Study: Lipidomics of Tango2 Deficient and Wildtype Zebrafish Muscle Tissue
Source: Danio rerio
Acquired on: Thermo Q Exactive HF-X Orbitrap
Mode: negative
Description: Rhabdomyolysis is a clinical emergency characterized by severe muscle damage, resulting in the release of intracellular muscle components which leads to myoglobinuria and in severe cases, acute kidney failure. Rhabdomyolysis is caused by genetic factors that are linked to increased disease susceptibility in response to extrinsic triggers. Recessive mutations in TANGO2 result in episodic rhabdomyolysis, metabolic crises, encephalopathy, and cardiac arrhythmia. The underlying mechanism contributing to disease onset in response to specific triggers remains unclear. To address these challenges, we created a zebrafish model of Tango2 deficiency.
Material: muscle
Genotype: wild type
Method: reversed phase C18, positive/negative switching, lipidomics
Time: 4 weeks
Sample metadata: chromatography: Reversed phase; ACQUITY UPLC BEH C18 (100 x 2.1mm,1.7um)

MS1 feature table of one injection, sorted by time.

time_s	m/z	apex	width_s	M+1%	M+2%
358	511.4378	2.1e5	10	-	-
358	425.2585	2.1e5	7	-	-
360	221.8889	5.8e5	19	-	-
360	219.8918	5.1e5	16	-	-
360	950.5825	3.4e5	11	70	-
360	431.0129	2.5e5	24	-	-
360	425.1393	2.1e5	10	-	-
361	381.1749	1.2e6	11	18	-
361	518.1223	5.5e5	9	-	-
361	520.1202	4.7e5	13	-	-
361	763.6095	3.3e5	30	-	-
361	427.1398	3.1e5	10	-	-
361	461.0036	2.5e5	27	-	-
361	472.1778	2.4e5	10	-	-
361	374.2458	2.0e5	14	-	-
361	599.0509	1.7e5	14	-	-
363	493.4275	6.7e5	19	-	-
363	504.0998	3.4e5	10	-	-
363	225.7984	2.7e5	78	-	-
363	264.9906	2.6e5	55	-	-
363	400.1483	2.3e5	10	-	-
363	363.0067	1.5e5	11	-	-
364	281.2491	8.3e5	13	28	-
364	813.0731	2.8e5	34	-	-
364	670.4639	1.5e5	17	-	-
365	218.9288	8.1e5	10	-	-
365	452.1198	6.4e5	16	-	-
365	906.5537	3.9e5	24	-	-
365	440.0956	3.4e5	14	-	-
365	466.1715	2.8e5	11	-	-
365	216.9890	2.6e5	16	-	-
365	407.1221	2.6e5	8	-	-
365	353.0037	2.5e5	19	-	-
365	837.5201	2.4e5	8	-	-
365	323.0127	2.2e5	76	-	-
365	610.2065	2.2e5	11	-	-
365	332.9972	2.1e5	28	-	-
365	434.0266	1.9e5	17	-	-
365	242.1763	1.6e5	10	-	-
365	288.9912	1.5e5	10	-	-
